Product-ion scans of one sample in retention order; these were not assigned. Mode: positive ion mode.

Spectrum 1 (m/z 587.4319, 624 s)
137.0589 63
184.2144 55
184.8905 52
211.0366 59
241.0501 80
245.9453 50
277.1760 50
299.1187 50
352.9080 55
416.2351 52
429.2799 65
460.9776 52
508.9390 59
584.9641 52
585.1493 67
585.2842 82
585.5385 90
587.4303 999

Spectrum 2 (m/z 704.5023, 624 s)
81.0268 239
83.0821 225
88.0458 197
108.0876 246
140.9942 197
207.1275 204
211.0888 331
212.0270 211
229.8720 197
239.0938 197
291.1446 211
324.0284 239
470.3322 225
525.3574 218
607.9458 197
702.0381 274
702.4751 204
704.5040 999

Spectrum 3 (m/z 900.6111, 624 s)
157.1030 71
193.1020 87
211.1712 75
235.9701 87
237.1140 66
311.2919 92
323.2559 71
563.3868 66
586.5877 78
726.1859 66
816.5397 75
817.0132 82
841.9390 75
842.2524 111
865.0576 111
897.6044 73
898.1031 80
900.6067 999

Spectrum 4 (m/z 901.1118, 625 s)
475.3133 71
670.4412 98
742.5200 90
791.0255 68
801.9124 77
821.0659 62
841.2135 71
842.5705 139
842.9030 83
883.6015 75
896.9090 75
898.1380 94
898.5661 68
898.6407 152
898.8593 90
898.9635 88
899.1264 244
901.1110 999

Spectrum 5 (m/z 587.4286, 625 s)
137.0570 75
175.1343 78
235.0280 37
237.1453 43
241.0890 49
251.1142 51
261.1947 49
281.1277 39
340.0563 39
363.1845 48
425.2034 43
445.2829 39
451.7934 51
480.9438 60
506.9978 39
546.9579 51
585.3823 39
587.4325 999

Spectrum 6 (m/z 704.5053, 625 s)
123.0409 163
217.1049 151
232.9515 82
277.2350 88
339.1406 82
373.2375 104
388.2340 82
625.6596 94
660.9979 85
667.0295 88
700.9391 82
701.0089 101
701.4651 141
701.9877 157
702.0546 91
702.4958 229
702.9773 116
704.5057 999

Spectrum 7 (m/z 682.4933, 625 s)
166.1294 82
347.0129 66
365.1343 73
386.2222 75
409.1950 73
503.3183 68
505.3398 113
534.2639 63
629.9391 73
647.9090 80
658.5016 68
679.4891 106
680.1984 91
680.3479 110
680.4706 169
680.7159 495
680.9628 335
682.4962 999

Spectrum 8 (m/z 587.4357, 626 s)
179.1323 28
193.0845 47
198.1370 29
259.1484 29
273.1996 28
315.0064 31
370.9725 32
432.2999 27
437.0748 33
507.0326 44
530.4594 29
576.4594 30
584.4218 42
585.0742 41
585.2572 25
585.4075 67
585.4409 57
587.4337 999

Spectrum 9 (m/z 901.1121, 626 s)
117.9607 83
283.2582 100
311.2964 95
359.8995 83
426.3258 71
438.2599 81
641.4396 74
654.3589 85
670.9313 130
842.2397 112
856.1370 74
865.6083 78
897.3312 71
898.6411 128
899.1005 100
899.1513 119
899.3651 112
901.1111 999

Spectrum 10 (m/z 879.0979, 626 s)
117.0944 127
175.1149 116
248.1624 116
295.1514 112
321.1254 109
612.9430 101
719.8211 116
792.5760 112
816.2214 101
838.9734 130
844.0865 181
874.8215 112
875.0556 105
875.9330 246
876.1356 134
876.2681 224
876.7482 127
879.1008 999

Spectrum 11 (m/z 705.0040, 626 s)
108.0787 105
203.0148 71
209.0856 80
225.1078 68
229.1880 74
251.1835 77
259.1792 74
285.1901 68
339.1754 95
368.1931 74
428.2900 68
468.2926 89
536.0146 74
665.9500 111
701.9897 108
702.5026 246
703.4825 135
705.0021 999

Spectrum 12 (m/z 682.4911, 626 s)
175.1315 107
267.1150 68
298.2160 75
438.2809 145
502.9792 77
531.3325 77
544.2529 75
583.8942 72
656.2223 85
660.6191 85
664.4519 81
679.4072 99
679.4443 70
679.4804 75
680.4620 784
680.7179 657
680.9635 453
682.4954 999

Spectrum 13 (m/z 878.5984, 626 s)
89.0575 65
217.0670 63
217.1053 106
480.0001 59
569.3338 55
627.8849 55
703.4812 55
799.5399 59
843.6516 77
854.6008 67
874.6052 86
874.7319 65
875.2696 73
875.6099 181
875.9438 79
876.1122 90
876.6155 147
878.5960 999

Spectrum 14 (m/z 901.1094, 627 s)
735.1295 72
793.4583 76
816.4608 76
826.2341 74
841.9047 136
842.2612 150
849.3167 105
871.0577 72
897.1168 74
897.2491 81
897.5688 72
897.6040 105
898.0836 81
898.1829 91
898.3038 172
899.0893 74
899.3760 98
901.1151 999

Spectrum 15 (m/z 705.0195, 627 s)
190.0450 141
203.0694 249
207.1256 120
322.9796 133
323.9188 129
379.9535 137
422.3319 189
599.5417 111
601.9109 111
662.6537 129
701.4549 124
701.5298 146
701.7326 146
702.4910 206
702.5300 283
702.9931 159
703.4930 399
705.0112 999

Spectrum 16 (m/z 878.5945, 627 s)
217.1049 46
283.2673 41
311.2907 53
435.9301 38
519.8239 45
539.2959 35
744.4833 33
796.1028 46
797.0884 40
835.8864 32
840.8152 33
842.6007 40
857.2689 33
875.6028 143
875.9250 36
876.1385 49
876.6174 136
878.5996 999

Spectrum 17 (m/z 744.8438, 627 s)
217.0773 71
231.0551 84
261.1447 107
263.2310 73
313.1912 68
395.9730 71
423.2220 76
445.2764 94
495.2796 115
496.3319 86
507.0708 76
657.4865 68
695.2120 89
701.4986 73
708.9695 84
726.4988 105
742.8604 110
744.8394 999

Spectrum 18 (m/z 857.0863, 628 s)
250.0335 61
352.1256 78
355.8792 68
505.3336 95
526.8961 65
687.4469 95
729.1542 95
745.8830 80
774.5405 68
794.5044 85
822.3043 90
831.5159 70
837.5739 63
853.5829 87
854.1061 114
854.5975 124
855.2223 80
857.0883 999

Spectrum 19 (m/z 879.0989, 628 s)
117.0893 62
137.0586 57
149.0052 64
217.1019 100
351.2330 74
395.2651 57
552.3439 57
605.4004 59
643.3602 62
792.0482 61
797.0656 64
841.1252 61
875.5909 109
875.9362 93
876.1248 149
876.6633 92
877.1343 107
879.0991 999

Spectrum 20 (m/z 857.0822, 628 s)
83.0826 77
87.0411 98
147.0031 98
291.1086 83
583.3883 124
633.4029 86
731.8572 80
811.8328 109
835.0672 95
839.5486 80
853.5309 92
853.6001 100
854.0793 109
854.5966 210
854.7407 83
854.8513 86
855.5784 127
857.0831 999

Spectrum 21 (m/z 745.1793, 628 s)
143.0824 77
157.1235 96
267.1775 82
305.8730 82
331.2345 89
335.1587 112
422.2896 75
545.3784 89
556.0363 84
704.0561 93
739.9880 110
741.8947 79
742.3575 98
742.9940 105
743.0699 77
743.2513 119
743.5201 98
745.1785 999

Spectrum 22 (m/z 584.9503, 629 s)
195.0747 624
197.0792 518
239.0007 571
275.0181 553
277.2246 482
308.1874 446
365.1951 446
369.2772 446
428.0717 446
452.3666 446
465.2290 428
478.3212 428
521.3185 500
558.0092 660
563.3878 642
582.2949 464
583.2014 642
583.3411 999

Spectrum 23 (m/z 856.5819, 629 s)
195.7990 47
367.2592 45
433.7521 41
441.2181 53
493.3267 43
626.9976 40
695.1004 51
821.5679 40
827.5598 38
853.6089 53
854.0074 41
854.1005 98
854.2301 45
854.2758 71
854.5461 40
854.5946 124
854.9567 54
856.5804 999

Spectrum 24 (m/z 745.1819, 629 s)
188.9224 56
214.1362 65
311.3288 65
423.2171 65
575.7314 63
641.8734 68
654.4368 74
663.2382 72
670.4551 95
690.5112 74
691.0005 81
706.6202 63
739.8149 88
741.5353 99
742.5274 110
742.9742 59
743.5051 147
745.1794 999

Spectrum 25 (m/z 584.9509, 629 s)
123.0380 558
158.9822 511
209.1333 534
217.1098 674
234.9370 697
251.1241 511
285.1813 534
295.0427 999
311.1466 558
314.8711 581
315.1875 511
326.2867 813
364.3096 651
406.8463 511
547.3098 558
582.2925 558
582.7061 511
583.3262 534

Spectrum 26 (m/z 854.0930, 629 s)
120.0753 444
283.2610 999
311.2971 444
452.9890 619
759.8246 555
776.7586 523
785.0259 460
787.9518 602
791.0151 491
850.0550 745
850.3976 460
850.5819 714
851.0577 476
851.2326 507
851.5922 476
852.2331 602
852.5829 824
854.0953 619

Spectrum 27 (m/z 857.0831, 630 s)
110.0668 42
197.1839 39
270.8896 48
283.2649 55
624.8385 49
663.4627 39
720.9727 37
741.8763 48
766.9720 40
806.5417 39
822.0728 39
851.6999 37
853.5393 55
853.5967 53
854.0985 54
854.5908 54
855.0930 110
857.0848 999

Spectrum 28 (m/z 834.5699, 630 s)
351.1891 57
366.1631 55
552.2186 63
554.3665 74
596.3358 74
603.0692 68
667.9422 97
774.8913 97
789.3063 59
830.2538 57
830.5675 74
831.5820 80
831.8077 65
831.9974 70
832.4294 80
832.5726 110
832.9002 122
834.5685 999

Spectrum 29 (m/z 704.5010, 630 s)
101.0548 53
130.0963 67
175.1354 65
181.0759 98
195.1444 61
197.1167 82
233.0300 65
234.9229 55
251.1338 77
359.2267 61
369.1717 59
474.3228 55
532.6708 57
661.4459 67
701.4588 65
702.0035 139
702.5122 77
704.5029 999
